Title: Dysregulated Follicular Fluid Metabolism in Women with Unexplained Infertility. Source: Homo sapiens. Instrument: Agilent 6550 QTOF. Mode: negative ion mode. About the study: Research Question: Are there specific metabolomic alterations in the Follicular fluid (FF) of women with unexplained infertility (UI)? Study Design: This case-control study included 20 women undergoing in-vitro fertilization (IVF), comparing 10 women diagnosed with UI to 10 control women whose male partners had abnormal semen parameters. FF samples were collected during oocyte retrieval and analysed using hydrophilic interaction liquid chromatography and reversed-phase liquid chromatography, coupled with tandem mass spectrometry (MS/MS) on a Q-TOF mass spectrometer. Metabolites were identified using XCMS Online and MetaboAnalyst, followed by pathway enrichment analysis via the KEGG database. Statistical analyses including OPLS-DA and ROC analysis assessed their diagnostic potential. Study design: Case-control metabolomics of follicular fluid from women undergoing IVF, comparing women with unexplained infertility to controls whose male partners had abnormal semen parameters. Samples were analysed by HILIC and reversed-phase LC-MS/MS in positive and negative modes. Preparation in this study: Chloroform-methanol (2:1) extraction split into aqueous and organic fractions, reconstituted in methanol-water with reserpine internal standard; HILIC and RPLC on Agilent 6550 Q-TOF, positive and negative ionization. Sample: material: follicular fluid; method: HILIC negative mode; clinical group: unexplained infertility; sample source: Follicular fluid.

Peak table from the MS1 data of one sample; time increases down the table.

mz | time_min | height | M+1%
365.096 | 2.44 | 1.0e4 | 22
427.112 | 2.52 | 3.1e4 | 23
387.068 | 2.52 | 1.4e4 | 22
324.104 | 2.52 | 1.3e4 | -
351.082 | 2.52 | 8.2e3 | 19
351.116 | 2.52 | 8.1e3 | 17
508.334 | 2.61 | 1.3e4 | 28
788.935 | 2.61 | 1.3e4 | 18
254.040 | 2.61 | 8.4e3 | -
461.150 | 2.61 | 7.6e3 | 23
191.031 | 2.61 | 6.7e3 | -
568.355 | 2.61 | 5.3e3 | -
241.068 | 2.61 | 5.1e3 | -
421.159 | 2.69 | 1.3e5 | 19
327.081 | 2.69 | 4.5e4 | 14
558.325 | 2.69 | 2.4e4 | 28
556.307 | 2.69 | 1.5e4 | 31
227.029 | 2.69 | 1.4e4 | -
359.106 | 2.69 | 1.3e4 | 17
285.070 | 2.69 | 1.2e4 | -
417.091 | 2.69 | 1.0e4 | 20
407.130 | 2.69 | 9.5e3 | 24
506.319 | 2.69 | 9.0e3 | 26
163.058 | 2.69 | 8.8e3 | -
551.298 | 2.69 | 8.8e3 | 38
425.174 | 2.69 | 7.7e3 | -
554.296 | 2.77 | 1.4e4 | 33
504.303 | 2.77 | 9.6e3 | 28
313.066 | 2.77 | 6.4e3 | -
588.253 | 2.77 | 5.1e3 | -
530.296 | 2.87 | 8.5e4 | 23
480.304 | 2.87 | 6.2e4 | 23
540.324 | 2.87 | 1.5e4 | 29
134.044 | 2.87 | 1.4e4 | -
367.154 | 2.93 | 3.2e4 | 21
339.195 | 2.93 | 8.3e3 | -
577.130 | 3.03 | 2.7e5 | 29
213.014 | 3.03 | 2.3e5 | 6
613.105 | 3.03 | 7.1e4 | 31
112.983 | 3.03 | 3.4e4 | -
